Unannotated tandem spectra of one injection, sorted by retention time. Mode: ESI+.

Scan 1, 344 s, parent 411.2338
- 101.0590 49
- 105.0728 56
- 115.0812 100
- 127.1044 48
- 133.0875 42
- 151.1140 43
- 161.1376 42
- 169.1275 49
- 183.0825 50
- 184.0709 38
- 203.1337 40
- 217.1102 45
- 264.1570 41
- 270.0928 39
- 277.0831 40
- 277.2022 45
- 288.1678 41
- 295.1407 54
- 296.2825 49
- 298.3150 45
- 299.2462 35
- 306.2086 46
- 323.2298 41
- 325.2701 49
- 327.1767 42
- 336.2240 41
- 353.1519 52
- 354.1687 39
- 355.2394 54
- 359.1693 43
- 369.1383 65
- 395.2147 42
- 409.1876 36
- 409.2760 38
- 409.3302 64
- 411.2281 85

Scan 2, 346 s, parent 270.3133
- 93.8812 8
- 95.0850 15
- 109.0652 11
- 121.0750 12
- 123.8401 12
- 125.0887 12
- 158.1962 15
- 164.1570 6
- 165.0701 12
- 176.0873 10
- 177.0250 10
- 196.1235 11
- 209.1846 6
- 223.2098 11
- 232.0632 9
- 233.1577 13
- 235.1684 14
- 235.1928 9
- 249.7867 5
- 250.1186 13
- 256.9375 12
- 260.7113 7
- 264.0634 9
- 270.3123 100

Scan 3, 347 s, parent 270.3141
- 97.0647 4
- 121.0998 6
- 143.1030 5
- 171.0982 5
- 190.2388 5
- 195.0562 6
- 199.1587 5
- 212.1219 6
- 223.9115 6
- 229.2376 7
- 233.1943 5
- 233.2156 8
- 235.0772 4
- 235.2235 10
- 247.9962 6
- 252.2751 8
- 255.2327 11
- 255.9509 5
- 259.0612 6
- 263.0760 4
- 268.7032 3
- 270.3122 100

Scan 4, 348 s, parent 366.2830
- 89.0659 39
- 118.0884 35
- 139.0701 29
- 199.1712 100
- 200.1713 30
- 204.1523 34
- 211.0924 48
- 232.1482 30
- 251.0861 26
- 259.0164 37
- 263.0696 34
- 266.1967 36
- 272.1946 27
- 291.2369 35
- 294.1515 30
- 296.1870 27
- 297.3342 34
- 304.1808 39
- 305.2044 26
- 313.1212 35
- 313.7265 30
- 320.2866 30
- 321.2568 29
- 321.3031 31
- 324.3211 30
- 326.6739 39
- 333.1550 27
- 339.1139 27
- 341.7326 30
- 343.1849 27
- 344.1881 29
- 345.2149 66
- 345.2407 36
- 348.3162 31
- 364.2533 36
- 366.2836 31

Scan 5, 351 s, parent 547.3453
- 89.0564 6
- 99.0765 10
- 116.0900 8
- 124.0747 6
- 133.0851 6
- 135.0902 7
- 146.0884 8
- 161.0972 7
- 164.1086 7
- 173.1034 6
- 177.1229 6
- 178.1153 10
- 193.1146 6
- 199.1642 13
- 209.0437 5
- 217.1276 6
- 231.1314 9
- 236.1113 6
- 283.1450 6
- 283.9718 6
- 293.2002 6
- 297.2448 7
- 301.2234 9
- 319.2075 5
- 320.1316 6
- 345.1806 6
- 380.7628 6
- 385.2094 6
- 389.2307 6
- 503.3003 8
- 504.3574 7
- 512.3083 6
- 530.3863 5
- 544.8173 6
- 545.3654 68
- 547.3429 100

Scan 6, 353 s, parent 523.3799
- 87.0438 30
- 90.0667 33
- 95.0889 46
- 99.0783 38
- 117.0924 41
- 118.0870 42
- 124.0791 30
- 133.0850 34
- 149.0829 34
- 157.1229 100
- 165.0909 41
- 172.1345 32
- 175.1232 32
- 177.1123 36
- 181.1189 35
- 184.0764 51
- 195.1309 33
- 199.1654 32
- 201.1497 30
- 244.1013 36
- 251.1899 30
- 264.1151 30
- 267.1606 37
- 275.1310 36
- 307.8597 35
- 309.1900 30
- 312.1543 33
- 365.2567 33
- 373.2402 36
- 443.3194 34
- 476.3332 30
- 487.3276 30
- 498.4684 32
- 508.3206 38
- 514.2764 32
- 521.2866 35

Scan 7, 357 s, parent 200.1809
- 85.1020 6
- 95.0520 5
- 99.0824 4
- 100.0782 10
- 114.0911 7
- 115.9765 4
- 119.0298 4
- 123.0878 6
- 128.1053 14
- 129.1095 6
- 132.9775 3
- 140.1081 4
- 141.8311 4
- 142.1210 15
- 154.1248 5
- 155.1161 3
- 156.1349 6
- 157.1322 3
- 158.1513 5
- 170.1580 5
- 181.1523 5
- 182.1592 10
- 184.1708 8
- 187.1047 10
- 196.1553 4
- 196.1876 3
- 198.1872 4
- 200.1822 100

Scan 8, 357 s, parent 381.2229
- 109.1212 36
- 112.0856 36
- 116.0022 32
- 117.1118 48
- 138.1386 34
- 177.1282 33
- 187.1476 66
- 204.1039 65
- 227.0575 37
- 241.1011 46
- 251.1678 34
- 256.1766 61
- 259.0513 53
- 263.1984 48
- 270.2955 37
- 275.1475 55
- 284.2533 56
- 311.1892 31
- 336.2314 42
- 337.2054 34
- 344.1031 34
- 345.2065 57
- 345.7497 35
- 346.1823 30
- 350.1623 34
- 352.2746 34
- 360.7195 51
- 363.2220 45
- 363.3142 40
- 364.2355 41
- 367.2160 76
- 379.1819 30
- 379.2245 31
- 379.3251 43
- 379.3677 32
- 381.2209 100

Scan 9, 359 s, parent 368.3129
- 85.1018 41
- 86.0691 46
- 90.0914 45
- 109.1024 31
- 110.8891 39
- 111.1132 35
- 117.0686 33
- 131.0815 40
- 153.1243 35
- 179.1311 37
- 198.1776 35
- 200.2342 42
- 211.0920 47
- 224.1134 62
- 225.2128 31
- 227.0992 48
- 238.2234 31
- 251.0825 33
- 256.0649 41
- 265.1464 38
- 275.1571 37
- 280.9479 36
- 281.2420 100
- 283.2852 36
- 308.2571 31
- 309.2890 46
- 310.1622 36
- 314.0921 35
- 327.1964 47
- 328.2020 44
- 333.2863 49
- 345.1948 30
- 347.1627 38
- 350.3200 41
- 356.2290 38
- 368.3089 51

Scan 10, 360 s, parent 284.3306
- 91.0503 19
- 94.9377 11
- 105.0300 23
- 107.0915 19
- 109.1046 21
- 110.0347 9
- 147.0799 16
- 147.1185 12
- 151.1018 21
- 163.0712 19
- 163.1220 16
- 175.1389 23
- 177.1678 19
- 196.0872 24
- 209.0523 23
- 219.2036 14
- 221.8160 7
- 223.1355 18
- 228.1550 16
- 236.1295 18
- 240.2282 16
- 242.9689 16
- 243.2293 15
- 251.1992 15
- 264.2345 21
- 265.1724 20
- 266.2417 23
- 266.2644 28
- 267.2320 7
- 267.2807 7
- 267.9539 9
- 268.2891 14
- 271.1719 17
- 281.1447 20
- 284.3327 100

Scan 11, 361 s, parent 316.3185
- 106.0490 27
- 109.1024 51
- 116.0706 36
- 123.1155 39
- 139.1074 31
- 149.0629 68
- 150.0552 36
- 151.1579 40
- 153.1219 35
- 165.1287 54
- 167.1375 32
- 178.0393 38
- 192.8410 39
- 195.1335 30
- 199.2397 43
- 204.0639 41
- 206.1250 32
- 208.1478 31
- 218.2010 26
- 234.0903 37
- 254.2697 44
- 268.3007 37
- 269.2968 85
- 277.1557 47
- 278.2224 32
- 280.3019 65
- 280.3286 38
- 281.2379 30
- 281.2979 37
- 297.3028 31
- 298.3081 76
- 298.3595 51
- 299.0947 38
- 299.3148 35
- 305.2039 45
- 316.3160 100

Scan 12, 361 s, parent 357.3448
- 84.0458 27
- 95.0818 19
- 97.0625 20
- 102.0525 23
- 107.0698 56
- 109.1087 23
- 116.0685 21
- 130.0528 91
- 133.1062 22
- 134.1053 21
- 136.1179 24
- 137.1343 21
- 148.0576 100
- 179.2003 20
- 190.0191 28
- 195.1752 20
- 211.2105 19
- 221.0882 20
- 226.2142 22
- 227.1382 22
- 245.2267 19
- 263.2420 27
- 269.2465 38
- 270.1612 19
- 289.0591 28
- 296.2913 88
- 297.2903 42
- 301.1093 21
- 325.1839 20
- 332.3675 23
- 339.2414 25
- 341.2067 23
- 355.0669 21
- 355.3041 25
- 355.3666 32
- 357.3490 43

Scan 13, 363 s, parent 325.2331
- 96.0877 22
- 109.1023 49
- 137.1332 19
- 139.1120 24
- 153.0923 20
- 169.9581 20
- 173.1136 31
- 187.0385 30
- 191.1689 37
- 195.0806 23
- 196.0842 20
- 201.1634 33
- 203.1094 24
- 205.0788 24
- 223.0650 36
- 224.0894 23
- 228.2148 20
- 233.0662 30
- 251.0692 28
- 263.0754 20
- 263.2366 19
- 265.1397 30
- 265.2530 17
- 279.0897 24
- 280.1021 19
- 284.2628 20
- 286.2672 23
- 289.2583 19
- 297.1518 35
- 309.1581 18
- 309.2629 18
- 310.1165 30
- 310.1585 20
- 323.2222 24
- 323.2472 22
- 325.2297 100

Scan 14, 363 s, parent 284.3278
- 95.0887 6
- 95.8559 6
- 95.9572 7
- 113.0958 8
- 123.1176 5
- 129.0863 7
- 142.0511 3
- 152.1517 4
- 153.0898 6
- 163.1421 4
- 181.1641 9
- 203.1773 5
- 207.0592 5
- 209.1095 7
- 211.1006 6
- 211.1988 7
- 219.0532 5
- 220.0990 7
- 223.1293 7
- 234.0141 5
- 237.1720 3
- 241.1624 7
- 242.2008 4
- 242.2874 6
- 243.2729 8
- 249.2210 6
- 265.2206 4
- 266.2382 4
- 278.0398 3
- 279.1547 5
- 284.3285 100

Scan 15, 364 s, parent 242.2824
- 85.0632 43
- 85.0980 37
- 95.0538 35
- 97.9123 9
- 99.0387 36
- 103.0409 26
- 112.0392 10
- 127.9370 54
- 161.0919 34
- 162.1078 41
- 189.1240 22
- 211.0428 36
- 223.1649 29
- 242.2792 100

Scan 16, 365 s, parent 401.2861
- 89.0572 3
- 133.0553 3
- 133.0851 2
- 135.1039 3
- 137.1007 3
- 142.9339 3
- 148.1497 2
- 186.1181 2
- 188.0649 3
- 201.8973 3
- 212.0317 3
- 216.1386 3
- 227.7827 3
- 271.1456 2
- 276.1803 3
- 276.9902 3
- 281.2431 4
- 296.2911 17
- 297.3041 12
- 300.9230 3
- 308.2955 3
- 310.6771 3
- 320.7326 3
- 329.2112 3
- 333.1689 2
- 341.6695 2
- 350.7536 3
- 353.1966 2
- 354.9133 3
- 370.1623 3
- 374.1506 3
- 390.2389 3
- 395.2223 2
- 399.1786 12
- 399.4026 2
- 401.2863 100

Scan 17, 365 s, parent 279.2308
- 81.0716 42
- 82.0723 28
- 83.0838 22
- 92.0602 28
- 96.0891 25
- 97.1017 20
- 105.0661 28
- 106.0654 21
- 109.0630 24
- 109.0994 27
- 121.0683 27
- 123.1088 19
- 123.1206 28
- 133.0989 20
- 135.0762 20
- 135.1178 25
- 137.0960 19
- 137.1146 24
- 137.1345 24
- 149.0221 23
- 151.1462 24
- 159.1125 24
- 168.1106 26
- 169.1170 25
- 179.0965 20
- 181.0919 24
- 182.1340 20
- 187.1555 22
- 195.1304 31
- 219.2123 25
- 223.1646 23
- 234.1298 25
- 261.2194 31
- 262.2282 34
- 263.1443 21
- 279.2278 100

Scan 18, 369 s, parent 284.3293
- 95.0502 7
- 114.1089 5
- 127.1113 8
- 128.1150 8
- 137.1289 7
- 145.0165 2
- 146.9909 6
- 163.1476 7
- 210.9567 7
- 214.2029 5
- 218.2337 4
- 223.2041 4
- 226.2018 7
- 237.0961 4
- 240.2347 4
- 242.9941 4
- 248.2404 4
- 249.2374 6
- 253.8626 5
- 254.1921 4
- 260.9235 4
- 265.1372 5
- 284.3311 100

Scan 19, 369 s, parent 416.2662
- 97.0645 13
- 97.1056 15
- 115.1067 10
- 123.0383 11
- 126.0978 12
- 129.1293 11
- 133.0816 21
- 135.8351 10
- 143.0632 14
- 151.0988 43
- 161.0971 12
- 167.0270 12
- 169.2023 12
- 171.1030 12
- 177.8748 13
- 187.0331 10
- 227.1981 11
- 235.1610 11
- 239.1602 15
- 281.2381 18
- 295.2636 40
- 296.2640 31
- 311.3151 12
- 319.2802 100
- 319.3449 22
- 320.2866 30
- 321.2868 11
- 328.0940 10
- 336.3111 26
- 342.6624 15
- 385.1740 10
- 393.2015 13
- 396.1714 17
- 400.3487 11
- 407.7730 13
- 414.3452 48

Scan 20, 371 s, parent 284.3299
- 89.0583 4
- 95.0307 6
- 99.0784 5
- 109.0983 7
- 141.9328 3
- 154.9377 4
- 156.1153 4
- 167.1067 4
- 174.1983 4
- 175.1546 7
- 181.8391 2
- 205.1103 7
- 205.2185 4
- 207.1681 5
- 219.1712 4
- 224.8461 4
- 225.1026 6
- 226.2159 5
- 228.0379 2
- 237.2274 4
- 239.1418 4
- 240.2344 5
- 245.2361 5
- 247.2263 3
- 253.1374 6
- 256.0014 4
- 267.2157 6
- 268.2565 8
- 273.1921 5
- 277.8380 5
- 284.3275 100

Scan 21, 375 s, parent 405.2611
- 85.0653 7
- 95.0871 9
- 123.1246 8
- 125.1378 8
- 127.1102 7
- 142.0539 6
- 153.0878 7
- 162.0881 8
- 163.0767 22
- 171.1425 8
- 179.0704 9
- 194.0941 8
- 201.1472 7
- 242.1335 16
- 245.0904 7
- 254.2532 7
- 255.1346 7
- 257.2152 8
- 270.2403 8
- 283.2631 42
- 284.2687 32
- 285.2298 8
- 285.2556 17
- 305.1560 6
- 305.2011 7
- 321.2427 9
- 339.2385 7
- 365.1241 8
- 368.2686 9
- 372.1700 8
- 401.1855 8
- 402.3596 6
- 403.1588 7
- 403.3525 38
- 403.4184 7
- 405.2611 100

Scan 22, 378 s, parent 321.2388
- 83.0948 13
- 94.0720 15
- 101.0590 11
- 105.0667 14
- 115.0834 12
- 125.1323 11
- 135.1181 15
- 151.0978 12
- 155.1160 11
- 161.1275 8
- 163.1525 15
- 169.0215 9
- 175.1468 13
- 179.1472 15
- 182.0725 18
- 190.1563 13
- 207.1282 12
- 209.0408 13
- 211.0056 9
- 225.1205 15
- 225.1862 10
- 240.2006 12
- 245.2331 15
- 246.2365 14
- 259.1345 12
- 263.2378 12
- 264.2475 14
- 266.2321 8
- 279.9395 7
- 281.2414 17
- 282.2425 16
- 305.2076 13
- 318.3130 8
- 319.2074 13
- 319.2394 10
- 321.2392 100

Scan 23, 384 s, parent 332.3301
- 83.0876 8
- 87.0420 7
- 91.0551 15
- 107.0731 7
- 116.9871 7
- 118.0711 8
- 125.0955 6
- 149.0562 6
- 165.0804 6
- 167.1454 7
- 168.0513 8
- 183.1203 7
- 209.0439 5
- 225.1237 7
- 227.2284 12
- 230.7781 4
- 235.1716 5
- 240.1453 10
- 240.2654 26
- 241.2720 12
- 253.2010 7
- 263.0857 7
- 279.2284 5
- 283.2522 5
- 289.9187 8
- 293.1568 8
- 303.1346 6
- 313.1352 5
- 314.2583 5
- 330.2910 7
- 332.3272 100

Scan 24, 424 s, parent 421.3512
- 85.0973 5
- 89.0582 38
- 90.0627 5
- 91.0674 5
- 107.0875 5
- 111.1148 8
- 113.1298 6
- 117.0873 5
- 125.1265 5
- 129.0888 5
- 129.1046 5
- 133.0856 41
- 134.0938 6
- 151.0933 11
- 167.9636 5
- 171.1812 5
- 177.1105 24
- 178.1175 5
- 183.2096 18
- 195.1190 18
- 221.1366 10
- 227.0545 5
- 238.9022 5
- 239.1473 64
- 240.1546 8
- 257.2531 5
- 265.1661 5
- 271.2551 7
- 272.2615 5
- 286.0895 5
- 341.2558 5
- 373.2940 5
- 377.3145 5
- 393.3083 5
- 396.2351 5
- 421.3510 100

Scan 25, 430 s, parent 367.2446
- 90.0517 4
- 93.0856 4
- 98.9896 3
- 109.1048 5
- 111.1141 3
- 117.0874 4
- 127.1136 3
- 138.9437 4
- 147.0537 4
- 173.0540 4
- 174.1383 3
- 181.8556 4
- 185.2274 3
- 201.1472 4
- 202.1408 4
- 232.2241 3
- 243.1306 4
- 267.1220 3
- 276.2702 3
- 303.1688 5
- 303.1917 3
- 308.3487 4
- 309.6766 3
- 315.7227 5
- 327.2096 5
- 330.0060 3
- 338.3604 3
- 344.1947 4
- 345.0482 3
- 345.2181 3
- 349.2260 3
- 364.4258 3
- 365.1016 3
- 365.2839 3
- 365.3865 3
- 367.2442 100

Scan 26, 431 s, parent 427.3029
- 97.1058 2
- 127.0407 2
- 129.0528 2
- 150.0214 2
- 150.1310 3
- 173.1167 3
- 177.1654 2
- 179.7972 2
- 206.1340 2
- 207.9418 2
- 245.0685 2
- 265.2547 2
- 271.1503 3
- 296.2898 2
- 300.2379 2
- 301.1755 3
- 311.2898 2
- 324.3167 2
- 334.2009 2
- 337.7682 2
- 358.3867 2
- 377.1991 2
- 404.0572 3
- 408.2357 2
- 409.3329 2
- 411.3053 3
- 411.3625 2
- 413.2314 2
- 418.2492 2
- 425.3266 2
- 427.3017 100

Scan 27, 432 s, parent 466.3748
- 89.0603 25
- 101.0563 21
- 109.0964 29
- 127.1504 34
- 133.0878 28
- 151.0898 23
- 178.1070 26
- 209.8178 25
- 217.0988 25
- 219.0598 20
- 223.0705 20
- 224.0544 21
- 225.0553 25
- 229.2045 20
- 255.2306 100
- 255.2621 22
- 256.2329 30
- 283.1714 71
- 283.2642 24
- 315.1824 21
- 317.2220 20
- 319.2824 25
- 349.1924 46
- 363.1820 33
- 367.2393 25
- 388.2670 21
- 418.3062 25
- 423.3301 30
- 429.3186 28
- 449.3356 30
- 450.3289 23
- 463.3342 40
- 463.4583 18
- 464.3083 27

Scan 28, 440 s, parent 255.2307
- 83.0849 67
- 85.0983 30
- 93.0665 29
- 95.0822 29
- 97.0667 69
- 110.1058 34
- 114.1302 35
- 115.0784 36
- 115.1118 44
- 116.0752 34
- 123.1161 49
- 125.0922 61
- 128.9806 29
- 129.9691 47
- 135.1149 43
- 143.1064 30
- 149.1324 39
- 153.1297 53
- 153.1693 29
- 157.1170 43
- 159.9842 36
- 163.1452 100
- 167.1406 29
- 195.1701 40
- 195.2201 42
- 196.2157 30
- 204.0928 30
- 208.0205 30
- 213.0379 35
- 219.2042 57
- 220.8494 36
- 237.2218 64
- 239.2439 42
- 240.2410 34
- 245.1308 32
- 246.9487 29

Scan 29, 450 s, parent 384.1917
- 115.0716 18
- 115.1110 13
- 117.0905 18
- 122.1007 13
- 168.0922 14
- 173.1425 18
- 174.1576 31
- 175.1352 24
- 187.0875 12
- 204.0269 14
- 214.0482 17
- 214.2535 23
- 215.2572 15
- 228.1278 16
- 233.1604 13
- 243.1671 18
- 270.3035 13
- 271.3242 14
- 272.0701 37
- 287.1257 12
- 291.2267 14
- 309.2246 12
- 310.3055 38
- 311.3080 16
- 324.3348 15
- 338.3704 15
- 369.4015 12
- 382.3972 27
- 382.4349 57
- 384.1954 100

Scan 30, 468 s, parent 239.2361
- 79.0554 7
- 81.0701 17
- 82.9499 5
- 83.0859 55
- 84.0872 6
- 85.0658 18
- 85.1017 77
- 86.1058 19
- 93.0720 6
- 95.0502 7
- 95.0851 100
- 96.0876 14
- 97.1016 23
- 98.1050 6
- 99.0844 9
- 99.1163 27
- 109.1005 58
- 110.1050 10
- 111.1173 20
- 113.1308 5
- 115.9682 6
- 123.1154 36
- 125.1312 9
- 127.1448 19
- 137.1320 6
- 137.1661 8
- 139.1468 7
- 151.1463 15
- 153.1566 6
- 155.1929 6
- 165.1612 7
- 166.1728 6
- 171.1813 7
- 195.1199 5
- 221.2271 17
- 239.2337 65

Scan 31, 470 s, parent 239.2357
- 81.0778 54
- 84.9095 57
- 85.0989 100
- 95.0860 85
- 97.0995 56
- 111.1134 40
- 117.9588 60
- 123.1069 56
- 125.1244 35
- 126.1315 49
- 137.1196 35
- 177.1124 37
- 179.1793 47
- 222.2192 45
- 226.1599 51

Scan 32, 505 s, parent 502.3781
- 99.0797 14
- 101.0960 13
- 108.0860 8
- 110.0118 7
- 115.0757 28
- 115.1116 67
- 116.1154 7
- 117.0903 100
- 118.0954 17
- 119.0962 9
- 135.0999 12
- 137.1082 8
- 146.1124 9
- 156.1378 7
- 166.1240 7
- 173.1527 60
- 174.1461 19
- 175.1309 78
- 177.1350 10
- 189.0451 6
- 189.1462 7
- 202.1236 6
- 203.1649 7
- 229.1325 9
- 231.1961 9
- 233.1723 45
- 234.2070 7
- 251.1877 9
- 262.1867 7
- 291.2244 20
- 309.2259 8
- 349.2540 9
- 385.0027 7
- 467.3659 7
- 499.3890 14
- 500.3991 12

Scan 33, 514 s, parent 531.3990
- 99.0808 8
- 101.0957 10
- 115.0749 9
- 115.1115 42
- 116.1124 6
- 117.0908 100
- 118.0940 7
- 137.1066 4
- 157.1237 2
- 166.1264 2
- 173.1525 32
- 174.1531 4
- 175.1320 41
- 176.1338 4
- 195.1476 2
- 204.1559 2
- 231.1917 4
- 233.1735 19
- 234.1766 4
- 291.2154 6
- 349.2547 2
- 407.3036 4
- 524.3782 2
- 529.3876 2

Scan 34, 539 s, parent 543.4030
- 117.0968 21
- 134.1194 15
- 168.0411 17
- 171.1320 19
- 172.9023 20
- 185.1272 21
- 215.1378 17
- 217.1573 21
- 226.9589 22
- 228.8134 18
- 235.1320 16
- 244.1581 17
- 247.8146 20
- 260.1470 22
- 289.1408 16
- 311.2070 17
- 342.2142 15
- 361.2222 21
- 364.2169 21
- 386.9871 16
- 405.2248 17
- 405.8413 15
- 437.2632 18
- 438.2947 17
- 444.3961 15
- 466.7937 16
- 495.5351 15
- 504.4294 15
- 507.3878 19
- 511.4094 15
- 540.5572 16
- 540.8532 19
- 541.2416 15
- 541.3295 16
- 541.4050 62
- 543.3950 100

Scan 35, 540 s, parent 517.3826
- 99.0864 20
- 109.0756 17
- 111.0736 22
- 171.1259 25
- 171.1467 27
- 184.8946 18
- 185.0135 16
- 198.9483 22
- 233.1167 68
- 235.1327 20
- 237.2399 16
- 241.2710 18
- 255.0008 16
- 261.1289 17
- 274.1034 27
- 289.1609 18
- 305.2425 19
- 337.1544 19
- 349.2517 26
- 372.0316 18
- 399.2126 22
- 411.3864 17
- 414.2177 17
- 429.3801 18
- 491.8335 25
- 501.3354 18
- 503.4296 16
- 509.0024 19
- 514.5191 21
- 514.5435 19
- 515.3577 34
- 515.3869 89
- 515.5579 23
- 515.6888 18
- 515.8453 23
- 517.3870 100

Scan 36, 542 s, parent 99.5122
- 83.9323 35
- 88.0016 36
- 97.0118 38
- 99.5095 100

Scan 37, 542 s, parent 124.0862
- 123.0562 7
- 123.0902 7
- 124.0483 8
- 124.0871 100

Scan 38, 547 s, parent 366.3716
- 86.0968 25
- 93.0854 47
- 95.0830 34
- 97.0606 30
- 100.0702 27
- 109.0962 31
- 110.0951 35
- 114.0938 34
- 125.0953 27
- 135.1178 32
- 149.1492 34
- 167.9944 33
- 175.9922 30
- 177.1730 24
- 193.2001 25
- 209.1902 30
- 275.0747 43
- 281.2180 29
- 282.2920 21
- 297.2926 35
- 303.8579 27
- 321.0959 25
- 325.1947 22
- 327.2124 40
- 328.3209 29
- 330.0594 26
- 335.8886 24
- 347.1739 27
- 348.8130 26
- 349.3160 32
- 350.3554 27
- 355.0182 27
- 361.4482 29
- 364.3376 28
- 366.3761 100

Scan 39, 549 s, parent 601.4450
- 90.9763 6
- 95.0869 6
- 101.0929 5
- 115.1132 4
- 137.1287 4
- 173.1528 14
- 174.1590 5
- 174.9285 4
- 175.1415 5
- 177.9863 7
- 185.1323 7
- 206.1394 7
- 214.1508 7
- 223.1265 7
- 231.1925 5
- 235.9921 5
- 264.2538 6
- 272.1987 7
- 290.7312 7
- 313.2684 5
- 315.1572 8
- 317.1613 8
- 325.2808 5
- 333.1835 5
- 347.2332 5
- 371.2341 6
- 383.3582 4
- 425.1965 5
- 444.2195 5
- 488.3256 5
- 527.3174 5
- 571.3007 6
- 587.3096 5
- 599.4285 5
- 599.4818 8
- 601.4416 100

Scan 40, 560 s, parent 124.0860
- 93.9563 12
- 124.0859 100

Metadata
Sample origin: Homo sapiens
Mass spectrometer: maXis
Run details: clinical group: healthy; extract: ethanol-water (1:1); method: C18 reverse phase, ESI positive, maXis Impact HD; material: skin swab, palm
Data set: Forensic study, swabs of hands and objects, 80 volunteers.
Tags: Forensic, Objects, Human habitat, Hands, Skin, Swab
